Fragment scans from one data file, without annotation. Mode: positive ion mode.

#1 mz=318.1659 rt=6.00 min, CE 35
MZ	int
132.1049	14.6
137.0629	2.2
138.0663	3.0
141.0692	1.4
142.0533	3.6
159.0720	19.7
160.0840	4.8
187.0765	100.0
188.0693	3.3
188.0801	4.3
203.1327	2.6
203.1450	2.7
205.0755	1.8
205.0881	1.9
227.0816	7.3
227.0963	7.6
239.0843	1.6
239.0989	1.6
240.0869	5.4
240.1026	5.5
241.0893	1.5
254.1413	5.7
254.1584	5.5
255.1253	12.2
255.1426	12.2
256.1458	1.3
272.1510	7.1
272.1698	6.5
273.1540	1.2
282.1347	10.5
282.1550	9.8
283.1582	1.3
301.0816	1.3
301.1050	1.8
301.1478	5.9
301.1700	5.5

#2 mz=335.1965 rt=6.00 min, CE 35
MZ	int
100.0767	5.7
169.1366	100.0
170.1400	6.0
256.0981	1.1
291.1424	1.2
295.0045	1.7
313.0163	1.8
313.0663	2.3

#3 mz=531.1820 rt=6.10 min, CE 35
MZ	int
144.0678	6.7
152.0731	16.6
168.0685	12.3
186.0691	37.1
186.0797	100.0
187.0834	3.8
205.0821	7.4
205.0944	17.2
328.0888	1.1
328.1124	6.7
380.1008	22.4
380.1318	38.7
381.1344	1.0
513.1665	1.2

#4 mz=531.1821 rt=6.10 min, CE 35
MZ	int
144.0679	18.4
152.0733	41.0
168.0686	25.4
186.0693	100.0
187.0833	12.1
205.0822	18.6
205.0946	50.7
276.9996	1.0
328.0879	9.6
328.1129	18.5
356.1109	1.1
372.9637	6.2
375.2622	1.0
380.1007	57.8
380.1319	98.2
381.1045	1.5
381.1350	8.2
432.9837	2.0
433.0212	10.1
434.9315	1.0
436.6759	1.1
439.7825	1.1
450.9935	1.4
451.0317	6.8

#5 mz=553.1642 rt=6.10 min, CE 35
MZ	int
174.0557	22.6
226.0734	1.1
350.0359	1.9
351.0713	20.7
351.0990	36.4
402.0811	60.1
402.1150	100.0
403.0843	5.8
403.1183	8.8
536.1274	1.2
536.1819	1.4

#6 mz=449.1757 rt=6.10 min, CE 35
MZ	int
197.0446	6.7
204.0865	13.2
219.1339	24.2
226.1549	9.6
235.1048	9.9
241.1161	32.4
244.0790	5.8
272.1128	10.6
273.0954	4.1
273.1133	7.1
273.1319	1.7
274.0922	100.0
274.1192	1.7
275.0952	11.9
292.1026	42.7
314.0852	16.2
318.0928	5.6
331.1114	6.3
348.9886	4.2
350.9295	6.9
350.9643	16.3
351.0520	5.2
368.1424	23.8
368.9421	11.5
369.9488	10.4
422.2133	72.0
423.2162	13.7
425.8762	8.6
425.9849	1.6
426.7711	10.1
427.1731	5.6
431.0658	4.2
431.1808	5.2
443.8865	1.8
444.1953	33.2
444.7793	8.8

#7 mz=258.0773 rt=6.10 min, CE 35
MZ	int
125.0737	7.3
131.0047	13.0
137.0630	12.5
152.0356	100.0
170.0658	32.0
185.0068	10.8
185.0174	13.4
194.0741	17.3
194.0856	20.3
199.0340	12.1
199.0459	14.4
203.0166	18.6
203.0288	19.0
213.0962	8.4
216.0598	89.3
216.0733	22.2
217.9962	7.3
221.1219	9.2
221.1354	9.0
227.0524	22.9
227.0670	24.5
230.9900	11.5
231.0052	14.4
235.8630	12.7
235.8785	14.0
239.0979	12.0
239.1163	15.6
239.1316	53.8
239.1468	42.7
240.0589	31.5
240.0749	39.1
240.0940	22.9
240.1164	16.1
240.1310	23.1
243.0811	11.6
243.0971	12.3

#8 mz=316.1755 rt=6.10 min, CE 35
MZ	int
85.0298	11.5
109.0669	7.3
127.0781	6.8
137.0560	9.4
137.0628	6.0
137.0992	2.1
138.0589	2.1
140.0738	13.1
144.1053	4.6
155.0741	6.1
155.1100	1.2
175.0800	4.1
178.2293	2.3
193.0801	3.0
193.0915	3.4
211.0898	100.0
212.0933	8.3
212.1062	8.2
221.0738	13.5
221.0875	13.6
222.0772	1.3
222.0909	1.6
239.1100	2.4
239.1354	6.5
240.0868	2.5
240.1025	2.3
257.0559	1.8
257.0931	14.0
258.0965	4.0
258.1142	3.8
294.0392	1.1
298.0992	1.2
298.1178	1.7
298.1333	1.6
298.1534	1.7
300.1073	1.1

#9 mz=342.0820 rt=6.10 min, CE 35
MZ	int
165.9894	100.0
166.9751	1.6
167.0027	1.5

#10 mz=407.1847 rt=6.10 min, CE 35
MZ	int
118.0337	9.2
130.0881	11.3
144.1042	13.0
146.0292	10.1
158.0662	9.6
186.0881	18.0
200.0783	16.2
218.0761	12.2
218.0895	28.1
231.1400	45.5
231.1548	100.0
232.0638	14.7
232.0859	30.8
232.1013	70.0
232.1132	8.9
232.1585	11.7
246.0693	12.3
246.0856	25.0
260.0844	20.6
260.1021	42.8
278.1303	43.2
278.1499	85.6
289.0824	11.5
302.0925	46.7
302.1146	83.8
303.1180	9.5
306.0872	52.4
306.1098	96.4
307.1132	9.0
330.0859	8.9
330.1110	17.1
348.0955	14.7
348.1224	24.8
364.1290	12.3
389.0910	12.8
389.1218	14.2

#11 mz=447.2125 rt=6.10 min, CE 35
MZ	int
167.0760	2.8
182.0999	5.8
183.1033	2.3
211.1039	1.1
226.1278	100.0
227.1169	4.3
227.1312	9.9
272.1721	4.3
272.1911	8.8
411.0383	1.5
429.2114	1.1
429.2488	1.6

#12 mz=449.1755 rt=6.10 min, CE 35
MZ	int
197.0442	3.9
204.0865	13.9
219.1339	32.7
235.1051	10.3
241.1159	31.3
244.0792	6.6
247.1291	5.6
272.1127	5.0
272.1285	6.4
273.0734	20.4
273.0956	4.7
273.1236	17.0
273.1589	5.2
274.0920	100.0
274.1075	25.6
274.1429	10.3
275.0958	12.4
287.9853	8.9
292.1027	40.2
314.0852	14.6
318.0932	9.9
331.1114	10.8
350.9648	6.8
366.1395	4.6
368.1431	25.8
369.0777	4.7
369.1413	4.8
370.0743	12.8
388.0915	4.4
389.9240	6.9
413.1666	7.9
422.2131	76.5
423.2168	10.8
427.1746	6.2
431.1779	34.5
444.1954	38.0

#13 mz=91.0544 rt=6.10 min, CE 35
MZ	int
56.9648	36.1
61.0397	27.1
72.0808	2.1
72.9372	7.2
77.0129	7.6
86.0181	100.0
88.0232	80.9

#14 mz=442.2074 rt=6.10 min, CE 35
MZ	int
141.1022	3.4
148.1120	3.1
166.1227	6.8
169.1335	9.0
174.0524	3.2
205.1222	6.3
213.1235	10.6
230.0100	5.8
248.1643	7.7
265.1409	10.2
266.1017	13.0
266.1385	11.6
266.1749	22.1
267.0846	7.2
267.1203	32.6
291.9563	5.9
309.9669	15.1
315.1803	11.3
327.9772	5.8
362.0901	10.2
362.1107	21.0
363.0628	99.3
363.1128	4.1
381.0732	17.4
396.0605	1.9
400.0555	3.9
407.1934	5.6
414.0704	2.8
418.9015	7.4
423.2124	20.4
423.9042	3.3
424.0926	1.5
424.1634	2.3
424.1946	100.0
425.1443	6.1
425.2003	16.9

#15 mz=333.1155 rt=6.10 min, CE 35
MZ	int
157.0863	100.0
158.0897	4.1
196.0643	1.2
196.0759	2.9
253.9983	3.5
254.0153	7.1
274.0375	1.1
274.0561	2.5
287.1159	1.1
315.1182	1.2

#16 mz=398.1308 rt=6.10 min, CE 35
MZ	int
169.1336	5.9
197.0961	1.8
205.0835	9.5
221.0788	2.4
221.1282	1.3
222.0759	1.7
222.1126	3.9
223.0581	1.9
223.0942	14.5
248.0776	2.5
266.0884	100.0
267.0587	1.3
267.0922	7.4
271.1539	4.0
278.9914	1.1
281.9829	1.4
283.1262	3.8
285.0696	4.2
300.8344	19.5
318.8453	12.8
327.0689	2.0
355.0944	1.2
375.8602	1.4
379.1870	1.3
380.7919	1.4
381.1194	2.3

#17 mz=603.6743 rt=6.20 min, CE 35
MZ	int
335.1509	3.6
371.1562	2.7
412.1934	1.7
420.1853	2.4
427.9004	2.2
455.7042	2.1
483.9827	6.7
489.2772	4.6
505.2357	1.6
505.9646	35.4
506.9673	3.1
523.9752	1.4
524.0480	1.5
529.2307	1.1
540.2503	1.2
540.4986	1.3
570.2598	1.7
578.2649	2.8
578.5147	2.9
578.7634	2.6
579.0150	1.4
582.7660	93.7
583.0163	100.0
583.2669	60.3
583.5176	29.1
583.7683	8.7
584.0184	3.2
598.2574	4.8

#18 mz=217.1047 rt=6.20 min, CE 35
MZ	int
85.0284	20.4
88.0392	11.6
100.0756	11.7
122.0270	17.4
130.0499	100.0
138.0548	14.0
145.0496	11.1
148.0756	10.7
155.0702	12.5
156.0806	10.7
158.1174	14.8
162.0220	40.7
164.0376	90.1
170.1176	30.0
170.1537	13.1
171.0915	13.7
172.0772	14.9
174.0550	18.8
176.0742	68.1
176.9719	28.1
181.1418	10.0
182.0448	12.1
189.1021	31.6
190.0496	13.3
190.0863	12.0
193.9898	34.2
194.0022	13.5
194.9825	19.3
194.9979	22.3
198.1125	74.1
199.0964	19.4
200.0707	38.9
200.0919	14.0
200.1279	30.9
212.0003	12.2
212.9847	16.6

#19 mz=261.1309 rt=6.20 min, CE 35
MZ	int
111.0665	53.3
123.0439	9.0
123.0665	17.1
132.1017	10.4
136.0756	19.2
151.0389	18.2
155.0812	15.4
167.0813	8.3
174.0661	51.9
187.0752	30.7
188.1180	8.4
191.0926	9.9
213.0869	6.6
214.1073	31.9
215.0700	15.9
215.0842	9.0
216.0764	10.4
216.1130	40.6
217.0860	96.3
217.1162	11.4
218.0893	9.8
219.0764	25.6
225.0546	12.1
233.0098	10.5
233.0699	8.3
233.1033	89.5
233.1285	16.6
238.9862	6.6
242.1026	6.4
243.0451	12.9
243.0652	100.0
243.0797	14.4
243.1133	10.1
244.0714	36.0
244.0948	14.1
261.1306	8.6

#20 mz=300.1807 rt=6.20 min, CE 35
MZ	int
85.0300	14.1
91.0559	12.0
93.0697	49.6
95.0874	12.3
97.0666	18.6
111.0828	33.1
121.0675	5.1
137.0629	5.6
139.0787	38.6
144.1055	7.8
199.0906	100.0
199.1108	5.7
200.0939	6.8
200.1058	7.3
212.0426	6.6
212.0543	6.4
220.9960	4.0
221.0102	3.8
223.0894	10.2
223.1033	11.5
241.1264	6.2
242.1026	6.6
242.1187	6.9
256.1258	4.2
282.1046	4.9
282.1241	6.0
282.1416	5.4
282.1607	5.4
283.1197	9.8
283.1388	8.6
283.1602	7.5
283.1842	8.3
284.0124	6.8
284.0325	6.9
284.1026	6.8
284.1230	6.6

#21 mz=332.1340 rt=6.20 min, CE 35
MZ	int
121.0665	100.0
122.0698	5.6
141.0204	5.2
145.0672	28.5
146.0706	2.1
156.1046	14.0
157.0863	41.6
163.0783	7.8
168.1415	2.8
173.0630	2.4
186.1526	4.3
187.0791	3.1
194.0587	9.9
194.0700	25.1
196.0759	3.0
196.1374	2.3
205.0781	9.5
205.0904	22.7
217.0776	1.9
217.0910	4.4
235.0871	3.6
236.1058	2.9
243.0555	8.6
243.0713	18.3
244.0747	2.3
253.0080	3.1
261.0829	13.9
262.0682	3.1
262.0862	6.1
280.0779	4.6
280.0976	9.1
291.1538	3.5
297.0840	3.9
297.1057	7.3
314.0933	3.6
315.1178	1.9

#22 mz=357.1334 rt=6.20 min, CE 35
MZ	int
180.0953	10.6
180.1054	28.2
180.1419	11.0
181.0652	7.3
181.0756	18.9
181.1002	11.1
182.0847	11.7
198.0363	19.1
198.0481	44.8
216.0460	41.9
216.0593	100.0
234.0555	14.7
234.0706	33.2
258.0546	6.9
258.0711	12.3
269.1059	16.7
269.1245	33.0
269.1612	9.5
273.0644	83.2
274.0861	10.3
276.0829	8.7
287.1351	14.7
287.1519	20.9
287.1725	37.2
291.0739	12.5
291.0949	23.2
313.1295	35.2
313.1531	65.7
331.1394	7.7
331.1645	13.5
339.0538	10.0
339.0783	25.3
339.1047	34.7
339.1320	10.5
348.0779	7.0
348.1057	11.6

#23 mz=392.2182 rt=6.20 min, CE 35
MZ	int
142.0860	7.5
168.0892	5.6
178.2275	4.3
213.1119	21.5
216.0636	6.0
216.1019	20.7
216.1132	6.3
217.1062	4.7
229.1547	65.7
259.1440	6.4
277.1657	5.2
282.0285	4.6
287.1391	32.9
293.9332	15.0
294.0396	8.2
294.0647	6.8
309.1806	4.2
311.8284	4.3
312.0272	10.3
312.0508	8.3
312.8361	5.0
313.0323	4.4
330.0370	4.5
331.8671	20.0
331.9746	10.4
332.9969	8.2
333.1443	100.0
334.1474	10.4
347.9208	4.8
349.8783	4.9
349.9850	30.8
350.8790	9.5
351.0072	9.2
368.8894	4.3
374.1439	8.7
375.0031	9.9

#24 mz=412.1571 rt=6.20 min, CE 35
MZ	int
161.0742	2.9
219.1048	3.2
234.0905	1.2
236.0912	3.5
236.1308	7.0
237.0731	3.2
282.0940	100.0
283.0971	6.7
315.0750	1.2
317.1230	4.9
331.9487	1.6
369.0871	1.7
394.1464	11.7
395.0949	1.1
395.1364	7.2

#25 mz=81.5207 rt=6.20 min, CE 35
MZ	int
56.9651	100.0
70.0129	7.5
79.0182	88.3

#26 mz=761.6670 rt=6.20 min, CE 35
MZ	int
314.1459	6.7
348.0684	1.9
454.7579	3.1
514.2225	2.5
531.8559	7.8
584.9473	2.7
599.0397	3.5
661.7903	28.4
662.2834	20.4
662.7839	15.2
663.8656	7.3
663.9568	3.3
664.1646	7.2
664.9078	27.9
670.7947	89.8
671.2961	49.5
671.7976	15.8
675.2937	41.9
675.6280	32.3
675.9646	14.2
676.2951	2.1
681.9553	2.5
682.9618	1.9
693.3022	2.0
698.9724	52.3
699.3065	55.7
699.6400	10.6
699.6464	3.6
702.3052	100.0
703.3083	39.2
736.6560	12.3
736.9894	13.2
737.3243	20.9

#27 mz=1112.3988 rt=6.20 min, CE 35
MZ	int
366.1222	22.5
366.1519	38.5
367.1544	4.3
528.1637	5.8
528.2145	8.4
657.1953	69.4
657.2657	100.0
658.1989	13.4
658.2696	19.2
690.2028	2.2
690.2778	7.7
731.3055	1.8
749.2336	2.4
749.3203	6.5
819.2335	3.5
819.3332	8.1
820.3322	1.7
893.2645	7.2
893.3762	10.2
911.2720	9.8
911.3863	13.6
912.3883	2.3
1055.2992	10.8
1055.4430	14.2
1056.4452	2.8

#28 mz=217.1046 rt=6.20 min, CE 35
MZ	int
84.0806	9.6
85.0283	4.7
100.0755	5.6
115.0210	4.9
126.0913	6.1
129.0005	27.7
135.0804	4.8
146.0600	3.4
155.0701	8.3
157.0758	5.8
158.0601	17.7
172.0426	49.3
172.0756	8.3
173.0809	4.3
174.1023	7.7
176.0708	12.7
188.0706	5.2
188.1177	3.9
189.0911	6.3
189.1022	18.2
190.0863	10.4
190.1071	3.9
190.1226	5.9
194.9951	5.6
198.0439	6.5
198.0759	9.1
198.1024	4.8
198.1128	25.5
199.0604	5.0
199.0867	10.6
199.1087	7.1
199.1453	4.1
200.0707	14.5
200.0917	14.1
200.1279	16.7
201.0215	100.0

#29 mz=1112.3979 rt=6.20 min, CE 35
MZ	int
366.1220	57.9
366.1517	100.0
367.1257	7.3
367.1551	12.5
528.1629	15.1
528.2142	23.2
529.2150	2.2
587.2520	4.8
658.1986	39.6
658.2693	59.1
659.1997	3.9
659.2703	9.4
690.2016	11.0
690.2777	16.0
731.2263	3.4
731.3087	8.3
749.2343	13.7
749.3207	19.2
750.3218	2.4
819.2323	14.3
819.3320	19.5
820.2385	4.8
820.3356	2.9
893.2621	16.5
893.3752	23.0
894.2672	5.9
894.3791	9.0
911.2721	22.9
911.3865	30.2
912.2742	9.0
912.3898	12.5
1055.2988	24.8
1055.4438	33.8
1056.3016	10.8
1056.4463	12.8
1096.4711	2.4

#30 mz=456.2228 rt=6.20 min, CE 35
MZ	int
155.1204	7.0
235.1133	5.0
279.0541	4.6
279.0733	1.7
279.0914	5.5
280.0577	5.5
280.0945	8.0
280.1075	2.4
280.1261	5.2
280.1441	1.8
280.1789	21.8
280.1987	43.4
281.1015	8.5
281.1209	16.2
281.2011	2.3
359.0149	2.0
377.0644	9.9
377.0949	17.6
438.1544	2.1
438.1903	14.4
438.2289	23.4
439.1121	57.0
439.1513	100.0
439.2287	1.8

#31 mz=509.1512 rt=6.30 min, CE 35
MZ	int
196.0715	9.9
332.1969	2.4
333.1190	100.0
334.1225	11.2
411.0240	4.7
411.9049	1.1
412.0322	9.7
429.9162	6.7
486.9996	1.7
491.1405	6.2

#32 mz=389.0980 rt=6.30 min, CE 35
MZ	int
182.0846	5.7
212.0834	1.4
212.0963	3.3
213.0594	32.9
214.0497	1.6
214.0629	3.9
239.0242	2.3
239.0399	10.8
240.0432	1.4
296.0426	1.3
296.0640	2.3
314.0521	53.8
314.0754	100.0
315.0553	6.1
315.0789	11.5
332.0627	1.1
343.1033	1.3
347.9312	1.5
347.9589	2.1
372.0732	2.5
372.1037	4.2
373.0561	1.3

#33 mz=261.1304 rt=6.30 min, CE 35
MZ	int
86.0981	100.0
108.0467	52.5
126.0248	55.1
130.0522	7.0
132.0986	39.9
132.1051	89.4
133.1084	16.6
137.0629	21.7
164.9250	86.3
167.0617	21.5
181.0783	7.5
183.0795	27.5
183.0900	30.8
198.1066	11.1
198.1181	11.1
204.9764	7.7
204.9877	8.3
216.0266	8.0
216.0393	9.6
216.0967	7.6
217.1113	24.3
235.1004	30.8
235.1155	29.1
238.9799	13.6
238.9949	14.0
243.1263	24.5
243.1418	12.6
244.0562	19.6
244.0714	22.1
244.0895	24.7
244.1103	74.8
244.1260	83.5
245.0840	20.7
245.1002	58.5
245.1140	10.7
257.0060	8.3

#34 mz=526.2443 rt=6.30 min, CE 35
MZ	int
189.0870	8.3
214.1302	4.0
286.1395	32.1
300.8345	22.0
318.8454	12.8
319.9828	3.5
329.1566	100.0
330.1598	11.3
347.1678	4.3
351.1045	6.7
405.9507	4.0
406.0983	3.7
406.8144	3.3
423.1989	8.5
428.0755	10.0
428.7977	3.8
428.9438	4.0
432.2038	50.2
432.7047	20.3
440.7224	3.7
446.7859	6.0
446.9222	11.0
450.8667	3.6
456.2092	9.7
479.7210	3.6
482.0377	17.4
483.0452	18.9
484.9629	3.9
488.7268	19.1
489.2297	11.1
489.7317	4.9
499.2256	15.1
503.8079	9.4
509.0277	9.4
517.2387	25.6
517.7383	10.0

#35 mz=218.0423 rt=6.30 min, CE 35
MZ	int
84.0806	5.5
85.0282	7.0
137.0208	15.8
145.1011	7.0
155.0698	5.9
159.0649	5.9
163.0752	18.7
170.0810	5.0
172.0425	5.2
172.0756	6.8
173.0959	20.6
175.1439	5.7
176.0706	19.0
177.9482	6.3
189.0913	4.7
189.1022	5.8
190.0862	19.0
190.0971	6.3
190.1226	4.6
191.0701	9.4
191.0810	5.1
191.1068	28.0
194.9737	8.6
194.9976	100.0
195.9589	5.3
195.9903	36.3
199.0599	4.9
199.0866	4.5
199.1080	5.1
199.1448	4.5
200.0710	17.6
200.0915	22.0
200.1279	21.6
201.0551	4.6
201.1021	5.0
218.0421	13.0

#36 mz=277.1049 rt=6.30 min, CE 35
MZ	int
121.0284	5.3
135.0439	2.1
144.0654	4.1
185.1071	3.4
205.0494	8.9
219.0650	2.6
221.1167	1.9
231.0630	7.3
231.1128	100.0
232.1164	7.2
233.0700	8.3
234.0728	2.2
235.0112	2.0
235.1692	3.1
235.9998	4.6
236.0231	7.5
248.9819	5.1
249.0759	8.6
251.0804	1.9
252.0175	1.9
252.0827	1.9
253.0029	6.7
253.0211	7.0
254.0099	54.2
254.0342	4.6
255.0006	7.5
255.0143	2.4
258.1117	2.1
259.1069	13.6
259.1309	5.2
259.2058	2.3
260.0446	8.3
260.0586	2.3
260.0919	1.9
264.0052	2.2
271.0316	3.0

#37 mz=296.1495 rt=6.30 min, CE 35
MZ	int
86.0333	1.1
107.0513	6.4
108.0547	1.1
144.1055	4.8
153.0584	1.6
237.0680	100.0
238.0714	7.8
238.0868	7.8

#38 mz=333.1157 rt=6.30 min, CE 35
MZ	int
157.0864	100.0
158.0899	3.8
215.1442	1.2
253.0085	1.5
290.0481	2.5
290.0689	5.0
291.1330	1.2
291.1537	2.3

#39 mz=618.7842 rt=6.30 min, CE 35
MZ	int
189.0867	3.6
284.0874	2.5
286.1396	23.3
301.1138	3.2
439.7087	2.6
442.8654	7.8
456.2084	11.7
457.1569	2.1
457.2115	2.3
469.8495	2.5
514.2364	100.0
515.2404	19.1
515.7382	6.4
516.2344	8.2
516.7327	2.8
519.8855	2.1
520.0111	2.9
520.8393	3.1
521.0600	2.2
521.9374	3.5
524.7434	32.1
525.2445	17.4
525.7456	2.1
526.2433	12.0
526.7449	5.1
537.8918	4.8
553.2613	31.1
554.2638	8.3
581.2676	11.8
581.7681	7.5
601.2660	8.4
601.7661	5.8
609.7778	21.1
610.2714	59.2
610.7719	29.1
611.2739	4.9

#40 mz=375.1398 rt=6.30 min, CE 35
MZ	int
108.0459	2.1
182.0745	100.0
183.0779	5.6
200.1115	2.0
258.0830	1.4
358.0967	4.4
358.1250	7.4
